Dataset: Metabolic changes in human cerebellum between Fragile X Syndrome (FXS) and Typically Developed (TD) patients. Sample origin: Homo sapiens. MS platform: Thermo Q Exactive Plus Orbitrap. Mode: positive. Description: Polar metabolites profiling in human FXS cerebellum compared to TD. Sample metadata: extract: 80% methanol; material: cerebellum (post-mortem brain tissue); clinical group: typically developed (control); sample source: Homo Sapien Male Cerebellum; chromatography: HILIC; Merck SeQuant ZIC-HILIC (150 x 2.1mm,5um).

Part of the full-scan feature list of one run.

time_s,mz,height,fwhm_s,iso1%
683,132.089,2.4e4,61,-
683,119.090,2.1e4,9,-
684,115.095,2.5e4,19,-
684,142.098,2.1e4,22,-
684,136.076,2.0e4,18,-
686,229.009,5.3e4,22,-
686,444.332,3.8e4,102,-
686,158.992,2.7e4,63,-
686,134.118,2.1e4,20,-
687,232.039,4.5e4,20,-
687,830.421,4.4e4,36,-
687,832.272,3.6e4,9,-
687,97.040,2.8e4,25,-
689,344.185,7.6e4,12,-
689,308.976,4.2e4,19,-
689,711.862,3.5e4,9,-
689,252.049,3.2e4,13,-
689,209.154,3.2e4,63,-
689,100.040,2.7e4,28,-
689,139.087,2.5e4,22,-
689,125.082,2.5e4,6,-
689,275.038,2.5e4,10,-
689,182.009,2.4e4,16,-
689,184.181,2.3e4,13,-
689,182.190,2.0e4,17,-
690,177.087,2.4e5,16,-
690,230.043,9.9e4,17,-
690,177.061,9.2e4,17,-
690,155.079,8.4e4,17,-
690,186.054,6.6e4,17,-
690,286.993,4.3e4,17,-
690,218.150,3.8e4,19,-
690,219.174,3.2e4,47,-
690,145.027,2.6e4,10,-
690,321.107,2.1e4,7,-
690,229.235,2.0e4,12,-
690,193.035,1.9e4,7,-
692,830.589,4.0e4,9,-
692,114.055,3.8e4,83,-
692,139.075,3.0e4,92,-
